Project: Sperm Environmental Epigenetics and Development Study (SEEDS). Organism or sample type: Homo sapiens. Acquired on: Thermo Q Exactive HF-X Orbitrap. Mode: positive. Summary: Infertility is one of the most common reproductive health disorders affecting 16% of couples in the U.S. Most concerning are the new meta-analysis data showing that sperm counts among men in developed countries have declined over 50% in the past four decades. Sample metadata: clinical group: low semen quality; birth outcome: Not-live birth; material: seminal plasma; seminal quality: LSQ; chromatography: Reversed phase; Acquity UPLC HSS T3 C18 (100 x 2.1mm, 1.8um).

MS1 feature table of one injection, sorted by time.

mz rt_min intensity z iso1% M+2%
364.156 2.32 5.0e7 3 57 -
395.191 2.36 2.0e8 2 37 -
365.659 2.36 6.3e7 2 31 -
409.941 2.36 5.5e7 2 35 -
410.192 2.36 4.3e7 - - -
132.102 2.41 1.1e8 - - -
387.182 2.43 1.5e8 - - -
387.432 2.43 1.2e8 - - -
372.667 2.43 1.0e8 2 31 -
395.683 2.43 8.3e7 2 34 -
397.172 2.43 3.1e7 - - -
359.672 2.48 4.9e7 2 31 -
359.923 2.48 3.4e7 - - -
297.472 2.50 8.2e7 - - -
86.060 2.55 5.5e7 - - -
370.706 2.57 2.7e8 2 40 -
168.063 2.57 1.2e8 1 7 -
259.632 2.61 3.5e7 2 21 -
331.161 2.63 8.8e7 2 29 -
268.104 2.63 5.3e7 - - -
423.701 2.66 1.6e8 2 39 -
395.683 2.76 8.3e7 2 38 -
269.088 2.76 2.8e7 - - -
287.177 2.79 3.6e8 2 29 -
132.102 2.81 7.3e7 - - -
262.165 2.83 1.1e8 1 13 -
238.147 2.85 2.9e7 2 21 -
272.816 2.87 5.1e7 - - -
424.193 2.89 1.0e8 2 40 -
253.118 2.96 3.3e8 1 13 -
132.102 2.96 4.1e7 - - -
257.113 2.96 3.7e7 1 12 -
424.193 2.98 1.4e8 2 41 -
472.483 2.98 3.6e7 2 54 -
472.734 2.98 3.3e7 - - -
324.153 3.07 7.0e8 2 31 -
306.498 3.21 1.8e8 - - -
274.165 3.31 3.8e7 - - -
351.698 3.32 1.5e9 - - -
234.801 3.32 1.4e9 3 35 -
120.080 3.32 5.2e7 - - -
287.177 3.32 3.4e7 2 23 -
439.182 3.34 1.3e8 1 20 -
166.086 3.36 7.2e9 1 10 -
107.049 3.36 7.8e7 1 6 -
149.060 3.36 6.4e7 1 10 -
91.054 3.36 4.1e7 - - -
95.049 3.36 3.7e7 1 8 -
120.081 3.38 3.9e9 1 9 -
188.068 3.38 1.3e8 1 9 -
247.129 3.38 3.4e7 1 10 -
246.145 3.47 3.1e7 1 11 -
482.722 3.49 3.4e8 2 53 -
482.972 3.49 3.2e8 - - -
643.293 3.49 9.8e7 3 97 -
483.473 3.49 6.9e7 - - -
166.073 3.52 6.2e7 - - -
240.102 3.52 4.2e7 - - -
167.056 3.56 6.0e7 - - -
486.226 3.59 5.0e8 - - -
432.220 3.59 1.0e8 - - -
328.139 3.59 6.2e7 1 16 1
268.484 3.61 5.8e8 3 40 -
402.222 3.61 2.1e8 - - -
431.969 3.61 1.1e8 2 46 -
575.624 3.61 6.0e7 3 87 -
232.154 3.63 1.2e9 1 12 -
100.076 3.68 3.4e7 - - -
340.150 3.73 6.8e7 1 16 -
232.154 3.75 2.1e9 1 12 1
421.698 3.77 4.7e7 2 42 -
492.233 3.77 3.3e7 2 53 -
492.483 3.77 3.1e7 - - -
311.124 3.79 3.6e8 1 15 -
274.165 3.81 8.4e7 1 14 -
249.076 3.81 6.4e7 1 7 3
323.182 3.88 7.1e7 - - -
412.978 3.90 8.2e8 - - -
413.228 3.90 6.9e8 - - -
223.108 3.90 6.5e7 - - -
245.647 3.93 1.0e9 2 24 -
247.129 3.93 8.8e7 1 12 -
354.205 4.04 4.4e8 3 56 -
398.474 4.06 1.7e9 2 40 -
398.724 4.06 1.4e9 - - -
438.987 4.09 1.1e8 2 50 -
439.237 4.09 1.0e8 - - -
494.911 4.09 2.8e7 3 70 -
396.891 4.16 1.3e8 3 60 -
279.134 4.18 7.0e7 1 15 -
309.676 4.18 4.4e7 - - -
407.956 4.21 4.8e7 2 43 -
408.207 4.21 4.6e7 - - -
543.606 4.21 2.7e7 3 86 -
523.738 4.30 7.4e7 - - -
276.180 4.30 6.6e7 - - -
552.762 4.30 6.0e7 - - -
468.896 4.33 9.3e8 3 69 -
702.840 4.33 2.2e8 2 72 -
522.913 4.35 3.4e7 3 71 -
